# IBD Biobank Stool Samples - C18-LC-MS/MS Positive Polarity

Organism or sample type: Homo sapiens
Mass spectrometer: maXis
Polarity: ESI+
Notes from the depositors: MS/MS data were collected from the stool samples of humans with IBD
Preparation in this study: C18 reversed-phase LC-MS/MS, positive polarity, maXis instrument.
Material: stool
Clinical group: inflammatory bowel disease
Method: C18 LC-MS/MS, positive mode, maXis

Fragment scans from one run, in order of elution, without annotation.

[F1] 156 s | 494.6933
strong (>30%): 129.0776 173.0955
medium (5-30%): 128.0825 174.0981 201.0848 203.0991 226.0754 242.1040 244.0817 327.1050 345.1114 440.1654 458.1729
weak (<5%): 195.0750 196.1061 197.0904 214.1143 217.0389 225.0807 313.1268 456.1225 459.1750

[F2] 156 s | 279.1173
strong (>30%): 120.0578
medium (5-30%): 103.0343 121.0609 130.0393
weak (<5%): 91.0350 102.0230 104.0375 110.0480 112.0643 117.0462 148.9932 166.0560 167.0517 169.0201 234.0818 267.0017

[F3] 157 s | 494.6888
strong (>30%): 129.0763 173.0936
medium (5-30%): 174.0952 195.0728 197.0885 201.0823 215.0962 217.0388 226.0730 242.1001 244.0791 327.1004 345.1066 440.1621 458.1678
weak (<5%): 120.0568 128.0807 130.0787 136.0475 209.0494 231.0498 339.1323

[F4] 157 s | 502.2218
strong (>30%): 155.0858 171.0784 173.0926 212.0966 231.1239 254.0984 263.0858 272.1055 325.1574
medium (5-30%): 120.0562 129.0757 143.0886 159.0501 183.0762 201.0826 226.1093 228.0870 240.0846 255.1013 343.1635 353.1454 371.1520

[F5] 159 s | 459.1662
strong (>30%): 129.0736 173.0899 215.0919
medium (5-30%): 104.0299 120.0531 128.0784 136.0447 155.0835 169.0977 172.0770 174.0905 197.0847 201.0798 216.0931 217.0887 226.0689 229.1037 242.0964 243.0810 244.0758 327.0951 345.0995

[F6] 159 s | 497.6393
strong (>30%): 173.0901 215.0916
medium (5-30%): 120.0537 129.0740 136.0461 172.0746 181.0589 195.0710 199.0632 201.0776 216.0934 226.0678 227.0524 229.1021 231.1008 244.0753 251.0488 263.0750 279.0355 283.0800 391.1115 407.1017

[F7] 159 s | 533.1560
strong (>30%): 120.0546 172.0329 201.0790 215.0912
medium (5-30%): 110.0471 127.0209 129.0741 136.0448 144.0448 157.0975 173.0895 185.0855 187.0652 197.0860 202.0798 212.0552 216.0932 229.0677 240.0810 260.0433 302.0469 319.0698

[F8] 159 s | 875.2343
strong (>30%): 159.0559 186.0823 214.0703 263.0808 313.1183 400.0928 416.0643 613.1604 875.2375
medium (5-30%): 138.0237 204.0413 215.0597 230.0279 289.0862 301.0466 375.1487 428.1177 485.1306 502.1525 514.1110 596.1356 614.1592

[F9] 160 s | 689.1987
strong (>30%): 215.0914 312.1228
medium (5-30%): 120.0551 138.0239 199.0628 201.0766 216.0931 249.0670 259.0523 277.0577 313.1256 413.1464 686.2487 687.2493
weak (<5%): 171.0746 186.0461 195.0699 227.0536 229.1053 314.1252 414.1581 689.1899

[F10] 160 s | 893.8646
strong (>30%): 127.0091 138.0226 145.0155 168.0262 186.0320 204.0392
medium (5-30%): 110.0458 126.0252 139.0247 144.0318 157.0231 163.0223 169.0293 174.0467 175.0758 202.0352 205.0412 331.0489 366.0557 434.0490 460.0595 573.1170

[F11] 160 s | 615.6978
strong (>30%): 129.0720 136.0439 249.1014 341.1027 472.1656
medium (5-30%): 137.0458 155.0462 183.1066 213.0363 229.1030 244.0725 250.1017 260.1360 265.0562 269.0626 272.0992 277.0901 342.1040 359.1077 375.1362 454.1600 473.1700

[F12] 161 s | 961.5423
strong (>30%): 138.0225 204.0387
medium (5-30%): 126.0259 144.0314 168.0261 186.0331 205.0419 366.0540
weak (<5%): 96.0210 127.0088 127.0272 139.0253 145.0170 169.0293 187.0349 460.0602 528.0682 922.2372 922.7418

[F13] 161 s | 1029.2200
strong (>30%): 138.0227 168.0261 204.0391
medium (5-30%): 126.0252 144.0326 186.0325 205.0427 366.0544
weak (<5%): 139.0235 169.0288 187.0345 206.0439 922.7380

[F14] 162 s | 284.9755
strong (>30%): 108.0273 155.9865
medium (5-30%): 92.0342 109.0296 129.9956 156.9888
weak (<5%): 93.0366 131.9919 157.9822 184.0446

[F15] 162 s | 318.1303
strong (>30%): 132.0594 144.0573 159.0662
medium (5-30%): 130.0437 142.0421 145.0594 160.0679 170.0322 301.1059
weak (<5%): 115.0358 117.0396 120.0615 129.0807 133.0617 141.0784 143.0482 171.0349

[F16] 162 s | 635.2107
strong (>30%): 110.0534 120.0613 174.0598 183.1210 202.0478 211.1115 215.1047
medium (5-30%): 129.0433 129.0814 157.0356 157.1078 159.0656 175.0889 185.0256 186.0940 214.0843 234.0868 237.0959 260.0465 286.0934 311.1213 425.2073

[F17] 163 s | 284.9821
strong (>30%): 108.0296 155.9898
medium (5-30%): 92.0365 129.9986 156.9924
weak (<5%): 109.0320 131.9953 157.9845 184.0478

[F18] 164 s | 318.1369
strong (>30%): 130.0464 132.0616 144.0608 159.0694
medium (5-30%): 117.0403 120.0642 129.0845 133.0658 141.0833 142.0438 143.0522 160.0528 160.0736 170.0361 186.0959 301.1105
weak (<5%): 113.0941 115.0384 131.0494 172.0475 215.1079 273.1231

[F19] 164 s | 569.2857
strong (>30%): 155.9898 284.9810
medium (5-30%): 108.0282 110.0549 156.9920 183.0885 200.1117 210.0924 228.1017 229.1227 285.9839 286.9781
weak (<5%): 92.0370 129.0841 157.9855 173.1051 182.1025 201.1080 230.1232 323.1618 341.1703 342.1875

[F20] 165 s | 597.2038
strong (>30%): 120.0581 215.0991 267.0994 295.0896
medium (5-30%): 121.0616 129.0784 130.0299 147.0477 157.0672 159.0602 185.0580 186.0894 213.0475 216.1021 229.1116 260.1129 268.1021 296.0921 297.0967 302.1144 394.1288 527.1492

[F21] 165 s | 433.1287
strong (>30%): 120.0586 130.0414 132.0558 143.0181 158.0539 159.0621 169.0446 177.0690 187.0520 274.0675
medium (5-30%): 144.0530 170.0275 205.0586 211.0475 214.0561 229.0547 229.1149 239.0366 256.0603 275.0702 284.0505 301.0954

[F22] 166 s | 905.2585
strong (>30%): 159.0622 415.1207
medium (5-30%): 160.0642 229.0769 231.0548 243.0890 259.0462 272.1257 300.1152 302.0564 360.0740 372.1074 416.1230 500.1932 501.1957 528.1819 544.1373 657.2015 658.2090 673.1589 786.2216 905.2621

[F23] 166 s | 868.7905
strong (>30%): 215.0977 219.1081 247.0980 360.1601 615.1891
medium (5-30%): 120.0574 168.0359 197.0899 204.0485 217.0939 227.0579 233.1239 248.1012 261.1104 279.0466 361.1642 441.1518 479.2151 507.2010 615.6894 616.1942 689.2096

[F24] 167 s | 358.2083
strong (>30%): 199.1460 245.1426
medium (5-30%): 120.0584 132.0795 200.1493 227.1366 246.1471
weak (<5%): 130.0435 159.0643 171.1585 172.0420 185.0711 187.1093 201.0855 239.1091 270.0194 280.0817 287.0495

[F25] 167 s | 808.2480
strong (>30%): 169.0673 240.1292 268.1193 279.0861 360.0948 431.1186 530.1696
medium (5-30%): 136.0513 141.0791 159.0634 235.0659 245.0703 263.0570 269.1219 280.0876 286.0922 383.1260 414.1620 432.1188 502.1791 531.1733 546.1985

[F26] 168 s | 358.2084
strong (>30%): 199.1465 245.1443
medium (5-30%): 112.0709 120.0594 132.0807 152.0138 155.0166 159.0636 172.0406 185.0924 187.1116 200.1483 201.0868 215.0747 224.0690 227.1361 230.0375 239.1107 242.0316 246.1447 266.0963 287.0448

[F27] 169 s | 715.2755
strong (>30%): 159.0631 172.0416 185.0968 270.0272 287.0499 355.1012 358.0717 372.1235 400.1121 454.1169 471.1381 584.2014
medium (5-30%): 198.0543 201.0908 245.1452 300.1056 383.0876 401.1230 426.1300 443.1453 539.1867 715.2711

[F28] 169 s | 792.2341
strong (>30%): 120.0593 159.0628 201.0503 218.0742 256.1004 284.0891 412.1290 501.1593 792.2382
medium (5-30%): 136.0527 187.1159 200.0696 200.1033 215.1013 272.1223 274.0709 292.0791 301.1121 389.1149 502.1594 559.1735 703.1998

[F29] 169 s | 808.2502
strong (>30%): 141.0787 159.0637 169.0672 228.0943 229.0803 240.1282 246.1033 256.1003 268.1205 279.0863 284.0894 318.1117 360.0924 412.1222 431.1199 529.1862 530.1716
medium (5-30%): 120.0577 125.0491 130.0426 263.0557 502.1826

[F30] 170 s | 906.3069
strong (>30%): 171.1217 228.0984 229.0816 246.1052 256.1036 284.0952 412.1329 529.1933 530.1968
medium (5-30%): 130.0449 159.0660 183.0841 199.1123 285.0973 301.1167 315.0953 413.1357 432.1531 512.1702 798.2803 847.2778 906.3095
